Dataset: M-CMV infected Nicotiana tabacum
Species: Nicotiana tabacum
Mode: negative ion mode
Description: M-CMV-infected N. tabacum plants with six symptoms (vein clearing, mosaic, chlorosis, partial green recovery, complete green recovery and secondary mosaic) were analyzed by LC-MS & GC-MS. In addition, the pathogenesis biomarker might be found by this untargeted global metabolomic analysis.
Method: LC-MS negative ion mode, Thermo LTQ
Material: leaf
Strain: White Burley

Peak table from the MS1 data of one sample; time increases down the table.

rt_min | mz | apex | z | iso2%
5.84 | 656.5 | 2.1e3 | - | -
5.84 | 878.7 | 1.9e3 | - | -
5.84 | 622.7 | 1.8e3 | - | -
5.84 | 973.7 | 1.8e3 | - | -
5.84 | 919.0 | 1.7e3 | - | -
5.84 | 972.9 | 1.6e3 | - | -
5.84 | 548.8 | 1.2e3 | - | -
5.85 | 767.2 | 5.3e3 | - | -
5.85 | 809.6 | 4.5e3 | 1 | -
5.85 | 860.4 | 4.2e3 | - | -
5.85 | 421.4 | 3.2e3 | - | -
5.85 | 430.4 | 3.2e3 | - | -
5.85 | 919.8 | 2.4e3 | - | -
5.85 | 949.6 | 1.7e3 | - | -
5.86 | 485.3 | 5.5e3 | 1 | -
5.86 | 562.7 | 4.7e3 | - | -
5.86 | 448.6 | 4.5e3 | - | -
5.86 | 945.1 | 3.1e3 | - | -
5.86 | 943.4 | 2.9e3 | - | -
5.86 | 806.6 | 2.9e3 | - | -
5.86 | 131.1 | 2.7e3 | - | -
5.86 | 827.8 | 2.2e3 | - | -
5.86 | 961.4 | 2.2e3 | - | -
5.86 | 415.5 | 2.0e3 | - | -
5.86 | 957.7 | 1.9e3 | - | -
5.86 | 610.5 | 1.4e3 | - | -
5.86 | 916.6 | 5.4e3 | - | -
5.86 | 829.7 | 5.1e3 | - | -
5.86 | 353.7 | 5.1e3 | - | -
5.86 | 673.9 | 4.7e3 | - | -
5.86 | 381.5 | 4.5e3 | - | -
5.86 | 757.6 | 3.0e3 | - | -
5.86 | 683.1 | 1.8e3 | - | -
5.86 | 665.5 | 1.8e3 | - | -
5.86 | 969.3 | 1.8e3 | - | -
5.86 | 85.0 | 1.3e3 | - | -
5.87 | 788.4 | 5.5e3 | - | -
5.87 | 830.9 | 4.6e3 | - | -
5.87 | 334.6 | 4.5e3 | - | -
5.87 | 857.7 | 3.9e3 | - | -
